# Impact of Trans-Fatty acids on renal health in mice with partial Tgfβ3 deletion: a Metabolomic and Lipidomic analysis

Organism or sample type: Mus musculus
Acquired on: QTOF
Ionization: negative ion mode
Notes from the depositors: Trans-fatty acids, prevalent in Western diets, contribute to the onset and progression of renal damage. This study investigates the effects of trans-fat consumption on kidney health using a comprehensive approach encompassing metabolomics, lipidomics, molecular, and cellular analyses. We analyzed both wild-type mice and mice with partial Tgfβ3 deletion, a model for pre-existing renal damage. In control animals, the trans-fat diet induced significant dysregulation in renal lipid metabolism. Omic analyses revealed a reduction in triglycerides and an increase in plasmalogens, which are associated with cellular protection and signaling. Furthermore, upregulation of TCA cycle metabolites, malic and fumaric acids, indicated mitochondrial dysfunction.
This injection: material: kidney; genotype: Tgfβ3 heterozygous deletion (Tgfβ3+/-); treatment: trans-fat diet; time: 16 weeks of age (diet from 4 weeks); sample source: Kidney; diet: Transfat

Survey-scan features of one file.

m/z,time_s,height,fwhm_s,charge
218.984,933,8.3e2,55,-
930.580,934,2.2e3,37,-
956.460,934,9.6e2,12,-
61.989,934,8.6e2,13,-
129.936,934,8.4e2,20,-
297.047,935,1.8e3,194,-
299.027,936,1.8e3,143,-
1033.476,936,1.0e3,24,-
864.511,937,3.0e3,17,-
928.515,937,1.7e3,17,1
943.489,937,1.4e3,20,1
955.473,937,9.6e2,17,-
902.440,937,9.4e2,12,-
925.512,937,9.2e2,15,-
826.500,937,8.9e2,14,-
795.952,937,8.8e2,99,-
851.513,938,1.7e3,13,1
916.468,938,1.6e3,18,-
241.058,938,1.5e3,244,-
1116.431,938,1.2e3,25,1
876.513,938,9.8e2,16,-
850.499,938,8.3e2,17,-
880.520,939,2.2e3,18,-
981.459,939,2.1e3,17,1
313.078,939,1.9e3,108,-
948.508,939,1.8e3,19,1
900.517,939,1.8e3,16,1
1025.454,939,1.4e3,22,1
972.505,939,1.3e3,9,-
915.535,939,1.2e3,12,-
887.478,939,1.1e3,19,-
1050.447,939,1.1e3,19,-
919.489,939,9.7e2,16,-
892.484,939,8.9e2,20,-
1032.474,940,1.8e3,24,-
953.474,940,1.7e3,16,1
824.498,940,1.6e3,20,-
865.514,940,1.5e3,20,-
988.693,940,1.3e3,15,1
283.264,940,1.2e3,37,-
